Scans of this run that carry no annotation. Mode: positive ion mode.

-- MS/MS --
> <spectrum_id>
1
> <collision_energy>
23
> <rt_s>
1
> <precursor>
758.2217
221.085;0.15
239.095;0.20
281.051;0.39
299.062;1.00
341.020;0.13
355.070;0.43
359.029;0.35
415.037;0.43
429.089;0.55
503.108;0.55

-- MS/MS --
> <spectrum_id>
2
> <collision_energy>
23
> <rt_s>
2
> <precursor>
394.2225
133.879;0.89
150.147;0.91
338.411;1.00

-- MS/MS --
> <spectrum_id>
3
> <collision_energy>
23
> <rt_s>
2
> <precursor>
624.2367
75.024;0.74
221.085;0.93
239.094;1.00
295.103;0.96
483.109;0.73

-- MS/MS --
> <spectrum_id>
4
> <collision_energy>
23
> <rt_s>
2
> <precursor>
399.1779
74.874;0.02
119.856;0.03
252.721;0.03
399.178;1.00

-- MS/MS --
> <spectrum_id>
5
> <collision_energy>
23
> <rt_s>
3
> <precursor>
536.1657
194.047;0.25
228.820;0.22
235.749;0.25
276.743;0.23
281.051;0.42
299.062;1.00
415.037;0.63
491.280;0.26
503.106;0.56
516.077;0.23

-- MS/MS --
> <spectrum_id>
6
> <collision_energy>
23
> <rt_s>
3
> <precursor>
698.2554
85.026;0.32
108.141;0.36
221.084;0.56
239.095;1.00
295.104;0.59
415.446;0.33
431.216;0.30
678.803;0.31

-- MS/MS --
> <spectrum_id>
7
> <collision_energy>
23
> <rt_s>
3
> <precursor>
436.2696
90.923;1.00
130.016;0.78
138.831;0.94
173.119;0.84
178.900;0.76
263.954;0.94

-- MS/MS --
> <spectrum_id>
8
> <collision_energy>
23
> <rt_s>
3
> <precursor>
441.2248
124.162;0.05
157.995;0.05
189.047;0.04
229.193;0.05
388.730;0.06
395.362;0.05
441.225;1.00

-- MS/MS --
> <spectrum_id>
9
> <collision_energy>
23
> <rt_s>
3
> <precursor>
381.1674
77.911;0.07
85.010;0.06
99.884;0.07
103.070;0.08
143.897;0.07
203.085;0.33
242.891;0.07
249.177;0.07
300.977;0.06
381.167;1.00

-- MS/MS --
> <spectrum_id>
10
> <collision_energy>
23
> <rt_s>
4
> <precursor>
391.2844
55.175;1.00
56.117;0.92
71.572;0.91
85.583;0.94
88.422;0.89
91.749;0.88
146.257;0.90
156.445;0.85
327.044;0.99

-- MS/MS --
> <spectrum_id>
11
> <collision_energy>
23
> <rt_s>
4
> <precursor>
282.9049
118.934;0.51
156.819;0.47
172.858;0.51
202.066;1.00
206.803;0.46
224.004;0.48
241.201;0.50

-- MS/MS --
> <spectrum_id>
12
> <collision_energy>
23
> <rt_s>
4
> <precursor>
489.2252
62.039;0.08
162.066;0.07
167.204;0.07
184.137;0.07
384.381;0.09
418.995;0.10
489.225;1.00

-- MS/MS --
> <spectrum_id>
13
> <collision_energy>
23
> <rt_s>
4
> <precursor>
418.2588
66.970;0.89
78.001;0.84
227.828;0.90
232.230;0.96
234.292;0.89
240.262;0.93
352.831;1.00
382.653;0.93
411.872;0.94

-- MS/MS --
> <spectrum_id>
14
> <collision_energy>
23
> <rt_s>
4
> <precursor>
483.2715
75.920;0.51
202.066;1.00
227.851;0.49
260.236;0.58
352.667;0.49
473.123;0.51

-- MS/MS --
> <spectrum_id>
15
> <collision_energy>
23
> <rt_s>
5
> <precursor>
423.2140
52.041;0.08
88.963;0.08
317.993;0.08
383.431;0.08
423.214;1.00

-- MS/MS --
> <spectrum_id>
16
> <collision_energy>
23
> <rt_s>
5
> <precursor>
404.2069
98.008;0.70
105.129;1.00
106.897;0.74
115.903;0.94
119.902;0.80
145.862;0.90
214.010;0.79
216.270;0.73
219.951;0.73
233.296;0.76

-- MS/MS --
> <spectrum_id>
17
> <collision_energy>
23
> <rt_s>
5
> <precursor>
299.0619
86.899;0.72
152.122;0.75
238.785;0.65
299.062;1.00

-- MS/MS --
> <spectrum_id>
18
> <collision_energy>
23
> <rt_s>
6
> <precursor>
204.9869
84.960;0.12
88.978;0.18
153.999;0.11
204.987;1.00

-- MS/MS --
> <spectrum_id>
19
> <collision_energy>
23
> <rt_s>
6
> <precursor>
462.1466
54.035;0.98
224.046;0.93
281.253;0.96
354.692;0.82
370.099;0.82
435.535;1.00

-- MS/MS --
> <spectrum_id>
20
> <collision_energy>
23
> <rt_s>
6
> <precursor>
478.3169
69.082;0.79
92.988;0.77
139.046;0.93
184.915;1.00
204.120;0.92
235.050;0.81
261.079;0.89
267.138;0.85

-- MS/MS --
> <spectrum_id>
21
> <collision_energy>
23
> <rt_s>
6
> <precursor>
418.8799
74.923;0.49
103.955;0.50
108.881;0.48
122.970;0.57
158.198;0.51
202.066;1.00
284.171;0.61
350.895;0.58

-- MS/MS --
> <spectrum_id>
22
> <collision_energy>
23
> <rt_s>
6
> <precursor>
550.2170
78.930;0.85
90.910;0.92
148.043;0.87
208.149;0.94
354.071;1.00
399.031;0.84
516.711;0.84
548.706;0.83

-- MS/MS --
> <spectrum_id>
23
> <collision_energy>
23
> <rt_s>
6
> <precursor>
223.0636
53.006;0.14
99.039;0.11
173.875;0.12
198.074;0.12
223.064;1.00

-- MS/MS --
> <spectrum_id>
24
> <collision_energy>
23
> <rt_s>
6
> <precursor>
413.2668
77.955;0.28
122.024;0.25
124.917;0.28
177.801;0.27
215.140;0.25
233.133;0.26
239.796;0.25
293.100;0.24
413.266;1.00

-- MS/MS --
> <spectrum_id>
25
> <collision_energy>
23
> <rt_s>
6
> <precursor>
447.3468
82.088;0.76
126.835;0.74
140.016;0.82
399.685;0.90
429.144;0.92
430.152;1.00

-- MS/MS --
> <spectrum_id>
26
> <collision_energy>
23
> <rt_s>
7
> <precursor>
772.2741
80.948;1.00
107.854;0.87
261.322;0.81
262.021;0.83
295.105;0.93
317.331;0.91
640.147;0.80
646.531;0.91
658.595;0.78
758.392;0.78

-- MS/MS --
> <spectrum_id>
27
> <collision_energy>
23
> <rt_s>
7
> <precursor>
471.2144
51.332;0.19
53.890;0.20
54.867;0.22
59.440;0.20
91.023;0.17
104.588;0.25
171.153;0.24
234.430;0.19
471.214;1.00

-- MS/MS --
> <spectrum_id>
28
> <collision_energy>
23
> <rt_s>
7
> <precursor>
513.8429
56.897;0.88
117.078;0.88
124.040;0.94
190.994;0.96
368.723;1.00

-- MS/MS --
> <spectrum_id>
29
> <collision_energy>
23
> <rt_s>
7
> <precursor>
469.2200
138.840;0.24
179.150;0.24
397.087;0.23
441.876;0.24
469.220;1.00

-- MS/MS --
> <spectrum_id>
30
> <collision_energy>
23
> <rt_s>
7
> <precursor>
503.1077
77.097;0.18
281.052;0.33
298.944;0.19
299.061;1.00
415.037;0.53
418.146;0.21

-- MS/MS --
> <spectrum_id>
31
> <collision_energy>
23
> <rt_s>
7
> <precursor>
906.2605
107.126;0.62
114.109;0.58
119.869;0.57
156.954;0.64
231.079;0.62
321.706;0.64
355.070;0.99
396.275;0.62
429.090;1.00
783.235;0.62

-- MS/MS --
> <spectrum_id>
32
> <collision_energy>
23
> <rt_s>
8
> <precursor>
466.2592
50.005;0.52
103.950;0.52
105.091;0.49
202.089;1.00
213.146;0.53
292.288;0.46
360.374;0.54
371.915;0.52
391.315;0.49

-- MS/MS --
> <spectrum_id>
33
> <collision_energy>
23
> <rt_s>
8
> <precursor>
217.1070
155.070;0.45
217.106;1.00

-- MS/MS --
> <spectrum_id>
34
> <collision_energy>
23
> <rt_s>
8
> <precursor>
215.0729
50.904;0.27
84.960;0.38
146.893;0.26
186.922;0.58
204.934;0.37
215.072;1.00

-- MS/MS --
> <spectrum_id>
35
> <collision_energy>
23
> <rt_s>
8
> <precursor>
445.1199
51.967;0.53
70.003;0.43
92.097;0.43
153.097;0.46
239.239;0.48
359.028;1.00

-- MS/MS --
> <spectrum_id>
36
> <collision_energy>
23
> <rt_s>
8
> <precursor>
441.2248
71.998;0.88
78.930;0.84
225.020;0.89
318.293;1.00
321.309;1.00

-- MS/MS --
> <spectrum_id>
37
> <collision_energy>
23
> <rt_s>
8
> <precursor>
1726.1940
153.780;1.00
185.869;0.94
191.404;0.80
244.843;0.78
415.427;0.84
710.189;0.85
1277.356;1.00
1304.044;0.86
1346.675;0.86
1553.400;0.95

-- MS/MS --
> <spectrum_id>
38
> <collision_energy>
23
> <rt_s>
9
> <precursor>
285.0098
51.913;0.96
55.908;0.97
77.077;0.93
78.082;1.00

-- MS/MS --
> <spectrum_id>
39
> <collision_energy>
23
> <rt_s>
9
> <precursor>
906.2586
202.066;1.00
277.109;0.79
298.203;0.71
410.833;0.68
429.089;0.93
462.137;0.68
494.170;0.61
695.548;0.69

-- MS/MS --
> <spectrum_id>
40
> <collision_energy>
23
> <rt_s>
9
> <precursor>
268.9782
50.098;1.00
59.587;0.88
92.382;0.95
99.212;0.96
109.742;0.92
112.451;0.91
115.372;0.87
148.971;0.86
151.407;0.86
261.784;0.88

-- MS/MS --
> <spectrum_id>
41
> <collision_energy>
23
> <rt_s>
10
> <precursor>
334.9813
98.063;0.79
142.184;0.75
162.009;0.63
191.149;0.62
192.869;0.68
202.032;0.61
205.024;1.00
223.021;0.69
257.026;0.62
316.765;0.70

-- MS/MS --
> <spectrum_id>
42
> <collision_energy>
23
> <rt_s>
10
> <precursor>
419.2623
81.675;1.00
116.350;0.71
138.713;0.84
148.854;0.77
246.178;0.71
354.375;0.79
354.588;0.77

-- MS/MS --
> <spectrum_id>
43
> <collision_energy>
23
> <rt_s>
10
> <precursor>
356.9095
50.907;0.57
66.984;0.66
94.089;0.56
100.860;0.74
215.837;0.60
285.013;0.65
287.006;1.00

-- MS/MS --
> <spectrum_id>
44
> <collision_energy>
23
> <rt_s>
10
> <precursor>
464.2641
54.984;0.88
62.039;0.89
68.095;0.82
83.008;1.00
215.095;0.80
228.941;0.89

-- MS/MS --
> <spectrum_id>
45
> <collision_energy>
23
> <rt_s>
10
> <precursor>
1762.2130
212.903;1.00
264.452;0.71
314.336;0.71
511.288;0.77
574.929;0.81
993.070;0.78
1011.656;0.74
1128.349;0.92

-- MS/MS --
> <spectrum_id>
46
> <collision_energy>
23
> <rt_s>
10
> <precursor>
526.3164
187.031;0.91
210.119;1.00
288.935;0.98
316.019;0.95

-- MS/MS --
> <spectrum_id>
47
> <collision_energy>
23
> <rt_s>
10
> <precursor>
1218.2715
144.907;0.94
204.814;0.91
233.993;0.87
518.308;1.00
547.567;0.95

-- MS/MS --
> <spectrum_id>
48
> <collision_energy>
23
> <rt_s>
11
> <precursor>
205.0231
85.959;0.12
88.978;0.18
128.089;0.12
205.023;1.00

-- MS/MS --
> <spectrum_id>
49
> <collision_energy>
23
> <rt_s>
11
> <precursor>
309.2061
68.023;0.20
103.867;0.22
147.976;0.18
165.873;0.20
202.066;0.29
203.085;1.00

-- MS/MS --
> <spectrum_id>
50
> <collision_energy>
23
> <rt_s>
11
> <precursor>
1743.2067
157.526;0.85
170.414;0.76
185.843;0.75
375.556;0.78
520.014;0.78
521.785;0.91
572.472;0.82
877.235;0.90
1206.363;0.82
1250.379;1.00

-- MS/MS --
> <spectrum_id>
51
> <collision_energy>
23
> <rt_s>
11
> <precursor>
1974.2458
162.600;0.80
168.766;0.76
190.227;0.71
244.073;0.86
331.989;0.91
346.462;0.72
349.265;0.77
410.979;0.69
906.145;0.82
1776.597;1.00

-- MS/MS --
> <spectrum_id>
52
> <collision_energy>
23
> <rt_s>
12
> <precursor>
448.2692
77.005;0.84
86.115;1.00
109.049;0.96
121.145;0.92
182.227;0.81

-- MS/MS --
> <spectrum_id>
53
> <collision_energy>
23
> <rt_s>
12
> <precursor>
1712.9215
201.831;0.59
202.089;1.00
221.374;0.56
223.612;0.55
227.498;0.59
341.463;0.63
589.828;0.59
594.654;0.55
848.488;0.74
1432.519;0.64

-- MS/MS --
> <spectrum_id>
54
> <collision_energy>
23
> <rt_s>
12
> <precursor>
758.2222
149.045;0.11
221.085;0.14
239.095;0.21
281.051;0.31
299.062;1.00
355.070;0.42
359.028;0.31
415.036;0.34
429.089;0.47
503.108;0.55

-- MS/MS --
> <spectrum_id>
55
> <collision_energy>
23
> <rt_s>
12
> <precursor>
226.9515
53.389;0.79
58.970;0.96
61.081;0.79
111.148;0.74
112.677;1.00
124.445;0.89
137.543;0.76
150.263;0.78
179.275;0.90

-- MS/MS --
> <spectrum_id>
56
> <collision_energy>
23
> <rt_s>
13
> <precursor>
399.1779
77.969;0.02
84.883;0.03
113.848;0.02
132.166;0.02
178.158;0.03
265.829;0.03
269.089;0.02
293.861;0.02
374.454;0.03
399.178;1.00

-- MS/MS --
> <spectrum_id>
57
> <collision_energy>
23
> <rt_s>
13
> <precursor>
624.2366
203.086;1.00
229.232;0.19
263.926;0.22
295.104;0.36
327.251;0.20
520.568;0.24

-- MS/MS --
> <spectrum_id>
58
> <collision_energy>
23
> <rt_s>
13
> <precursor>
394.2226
59.011;0.79
81.888;0.84
88.978;0.95
94.008;1.00
101.897;0.82
115.865;0.85
125.928;0.90
167.804;0.79

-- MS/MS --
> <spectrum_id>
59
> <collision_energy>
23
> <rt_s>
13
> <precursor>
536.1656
96.997;0.18
177.829;0.21
202.066;0.33
281.051;0.36
299.062;1.00
349.429;0.19
415.037;0.46
503.109;0.30

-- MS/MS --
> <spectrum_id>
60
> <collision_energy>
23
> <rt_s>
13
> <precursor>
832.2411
164.138;0.10
281.050;0.14
299.062;0.30
301.853;0.11
319.179;0.10
355.070;1.00
359.029;0.23

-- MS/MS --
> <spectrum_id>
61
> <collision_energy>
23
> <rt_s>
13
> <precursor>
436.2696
61.939;1.00
69.878;0.97
80.051;0.80
149.878;0.90
157.011;0.89

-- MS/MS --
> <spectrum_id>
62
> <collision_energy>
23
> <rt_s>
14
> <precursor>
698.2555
89.990;0.67
149.045;0.65
199.918;0.67
221.085;1.00
295.103;0.74
313.111;0.78
369.121;0.95
431.005;0.73

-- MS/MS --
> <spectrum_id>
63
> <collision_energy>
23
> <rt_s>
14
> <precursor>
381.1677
61.992;0.08
88.978;0.08
305.314;0.09
381.167;1.00

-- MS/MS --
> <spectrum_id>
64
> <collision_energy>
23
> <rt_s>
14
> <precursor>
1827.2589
202.089;1.00
210.856;0.56
309.772;0.60
354.378;0.61
388.337;0.67
648.664;0.58
822.571;0.56

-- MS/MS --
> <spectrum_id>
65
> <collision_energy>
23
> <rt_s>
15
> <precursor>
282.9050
109.924;0.68
129.865;0.55
173.057;0.74
202.089;1.00

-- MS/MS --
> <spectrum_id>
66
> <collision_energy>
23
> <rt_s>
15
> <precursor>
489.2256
53.180;0.07
61.652;0.07
72.618;0.06
77.781;0.07
87.194;0.06
103.402;0.06
124.332;0.07
174.587;0.06
214.269;0.07
489.225;1.00

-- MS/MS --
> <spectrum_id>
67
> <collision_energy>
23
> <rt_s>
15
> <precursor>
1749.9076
175.681;0.89
262.151;0.89
321.772;0.93
323.093;0.89
344.268;1.00
453.369;0.94
503.720;0.96
933.781;0.86
995.007;1.00
1088.181;0.99

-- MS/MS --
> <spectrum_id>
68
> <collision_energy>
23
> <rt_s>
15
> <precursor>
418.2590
50.989;0.68
75.090;0.73
105.954;0.67
187.029;0.94
222.203;0.75
274.294;1.00
287.872;0.69
399.866;0.80

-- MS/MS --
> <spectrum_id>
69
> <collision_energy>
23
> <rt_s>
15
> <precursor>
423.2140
63.042;0.09
74.927;0.10
206.990;0.09
312.855;0.09
320.793;0.11
343.944;0.10
423.214;1.00

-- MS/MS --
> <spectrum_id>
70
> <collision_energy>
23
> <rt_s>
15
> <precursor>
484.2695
75.989;0.67
202.066;1.00
352.859;0.90

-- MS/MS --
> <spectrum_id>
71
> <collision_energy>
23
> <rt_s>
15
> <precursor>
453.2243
106.075;0.35
111.014;0.32
186.792;0.36
305.262;0.32
363.789;0.72
381.801;0.58
426.796;0.47
453.225;1.00

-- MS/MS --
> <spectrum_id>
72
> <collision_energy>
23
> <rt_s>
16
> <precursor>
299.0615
173.862;0.36
238.835;0.38
299.062;1.00

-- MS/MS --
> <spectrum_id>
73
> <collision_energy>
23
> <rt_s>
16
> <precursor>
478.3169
53.456;0.49
65.353;0.45
70.987;0.48
73.742;0.44
105.632;0.47
202.066;1.00
211.271;0.55
424.436;0.55

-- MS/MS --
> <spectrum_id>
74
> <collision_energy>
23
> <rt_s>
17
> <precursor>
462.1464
55.180;0.85
67.092;1.00
75.399;0.96
99.755;0.84
141.420;0.82
141.765;0.90
169.584;0.89
174.767;0.89
319.473;0.87

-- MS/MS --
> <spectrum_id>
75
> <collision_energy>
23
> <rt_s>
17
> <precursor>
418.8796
52.610;0.82
53.919;1.00
56.471;0.84
61.696;0.81
88.489;0.92
91.553;0.83
124.481;0.88
130.650;0.86
147.452;0.93
177.196;0.79

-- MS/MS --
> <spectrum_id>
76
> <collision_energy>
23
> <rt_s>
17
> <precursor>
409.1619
81.969;0.17
193.956;0.20
207.194;0.18
217.826;0.20
221.988;0.20
318.792;0.25
403.296;0.20
409.164;1.00

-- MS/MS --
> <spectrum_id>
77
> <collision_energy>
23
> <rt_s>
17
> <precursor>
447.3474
72.254;0.84
74.340;0.79
87.704;0.82
110.198;1.00
258.457;0.94

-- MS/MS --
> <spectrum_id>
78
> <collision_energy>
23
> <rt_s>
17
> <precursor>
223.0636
66.092;0.11
95.093;0.11
202.066;0.22
223.063;1.00

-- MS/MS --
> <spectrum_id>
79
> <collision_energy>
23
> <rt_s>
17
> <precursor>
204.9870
48.911;0.12
61.977;0.10
88.978;0.16
204.987;1.00

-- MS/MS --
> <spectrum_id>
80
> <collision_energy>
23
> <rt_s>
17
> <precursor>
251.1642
88.066;0.21
117.091;0.18
120.151;0.16
181.054;0.19
251.164;1.00

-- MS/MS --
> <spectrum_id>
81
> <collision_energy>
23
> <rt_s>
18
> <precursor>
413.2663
53.941;0.21
58.079;0.20
88.978;0.28
95.919;0.22
174.223;0.23
413.266;1.00

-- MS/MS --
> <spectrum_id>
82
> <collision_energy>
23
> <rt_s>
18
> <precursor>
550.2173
207.812;0.84
268.279;0.90
350.419;1.00
513.533;0.92

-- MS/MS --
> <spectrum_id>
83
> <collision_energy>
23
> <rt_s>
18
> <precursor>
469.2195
67.084;0.24
106.992;0.27
140.122;0.22
280.185;0.21
284.309;0.23
315.658;0.21
362.665;0.23
469.219;1.00

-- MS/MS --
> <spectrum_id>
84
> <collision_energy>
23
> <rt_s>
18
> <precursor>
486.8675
58.568;0.94
61.422;0.92
93.220;0.94
99.593;0.86
129.493;0.88
139.096;0.90
152.742;0.81
157.772;0.83
169.757;1.00
358.764;0.93

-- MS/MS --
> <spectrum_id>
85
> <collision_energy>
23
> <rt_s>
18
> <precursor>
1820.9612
151.797;1.00
157.121;0.93
177.413;0.92
184.479;0.83
243.026;0.86
282.506;0.95
388.318;0.88
499.345;0.89
1066.424;0.89
1664.137;0.92

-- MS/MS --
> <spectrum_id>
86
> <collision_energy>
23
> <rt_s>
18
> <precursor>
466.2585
105.077;0.72
131.171;0.80
244.147;0.81
396.883;0.87
398.132;1.00

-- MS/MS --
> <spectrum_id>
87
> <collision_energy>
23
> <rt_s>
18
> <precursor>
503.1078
63.924;0.20
100.911;0.20
138.906;0.17
143.934;0.16
147.901;0.18
151.198;0.16
167.055;0.19
281.050;0.21
299.062;1.00
415.037;0.31

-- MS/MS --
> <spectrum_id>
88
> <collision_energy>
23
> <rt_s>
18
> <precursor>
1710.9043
157.972;0.84
158.632;0.73
228.937;0.83
231.707;0.75
319.895;0.77
555.100;0.89
910.193;0.93
1284.713;1.00
1578.100;0.95

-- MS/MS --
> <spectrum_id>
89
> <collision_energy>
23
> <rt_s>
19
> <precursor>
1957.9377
219.445;0.80
448.034;0.83
507.083;0.95
539.274;0.95
705.024;0.77
1122.095;0.93
1207.850;0.76
1217.500;0.85
1415.376;1.00
1809.387;0.86

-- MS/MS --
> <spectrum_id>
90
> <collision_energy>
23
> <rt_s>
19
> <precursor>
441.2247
55.983;0.04
63.092;0.04
91.977;0.04
104.983;0.05
159.097;0.05
209.118;0.04
320.363;0.04
338.891;0.04
441.225;1.00

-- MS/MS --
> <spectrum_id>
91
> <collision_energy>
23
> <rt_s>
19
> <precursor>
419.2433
59.137;0.85
65.297;0.82
70.216;0.86
72.281;0.82
89.323;1.00
92.410;0.91
128.542;0.88
129.777;0.94
155.023;0.84
175.977;0.83

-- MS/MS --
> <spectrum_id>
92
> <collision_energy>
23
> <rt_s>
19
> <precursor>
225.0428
107.124;0.35
136.969;0.32
225.042;1.00

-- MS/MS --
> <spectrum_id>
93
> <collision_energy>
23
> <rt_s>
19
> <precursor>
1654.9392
217.591;0.71
286.789;0.71
322.180;0.91
537.525;1.00
586.982;0.74
734.142;0.95
1211.643;0.83
1299.496;0.79

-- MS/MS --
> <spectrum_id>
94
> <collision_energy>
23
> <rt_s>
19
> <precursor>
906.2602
117.083;0.39
128.976;0.40
191.182;0.43
276.119;0.44
331.366;0.45
340.883;0.36
355.069;0.96
393.763;0.40
429.088;1.00
434.180;0.44

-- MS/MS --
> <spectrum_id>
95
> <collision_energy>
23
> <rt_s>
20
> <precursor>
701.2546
269.012;0.89
372.332;0.88
374.010;0.77
479.511;0.92
601.819;1.00
614.901;0.85
664.254;0.80

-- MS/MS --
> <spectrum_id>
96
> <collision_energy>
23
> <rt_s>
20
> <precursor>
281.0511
64.745;0.35
72.060;0.39
79.393;0.31
107.699;0.38
109.290;0.40
163.430;0.42
281.051;1.00

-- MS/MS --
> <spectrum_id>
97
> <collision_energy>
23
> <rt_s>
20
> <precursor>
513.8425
103.869;0.77
131.859;0.85
189.236;0.85
224.006;0.83
309.930;0.84
375.277;0.78
392.105;1.00
397.867;0.89
451.145;0.85
475.734;0.88

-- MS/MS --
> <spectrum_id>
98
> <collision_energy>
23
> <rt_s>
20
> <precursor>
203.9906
51.037;0.11
114.047;0.12
131.168;0.10
203.990;1.00

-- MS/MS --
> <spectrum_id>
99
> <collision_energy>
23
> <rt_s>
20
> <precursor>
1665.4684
150.646;0.77
340.839;0.85
981.974;0.95
1033.409;1.00
1069.418;0.93

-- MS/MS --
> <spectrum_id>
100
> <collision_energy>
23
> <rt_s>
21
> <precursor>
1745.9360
153.098;0.90
229.182;1.00
237.421;0.83
240.432;1.00
320.459;0.86
363.103;0.92
421.361;0.96
610.756;0.97
1237.249;0.96

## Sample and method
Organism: Homo sapiens
Mass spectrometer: Thermo Orbitrap Exploris 240
Strain: HFF-hTERT fibroblasts
Treatment: mock infection
Material: cultured fibroblast cells
Time: 24 hours post infection
This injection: chromatography: Reversed phase; Phenomenex Kinetex C18 (100 x 2.1mm,2.6um); infection status: Uninfected
Study: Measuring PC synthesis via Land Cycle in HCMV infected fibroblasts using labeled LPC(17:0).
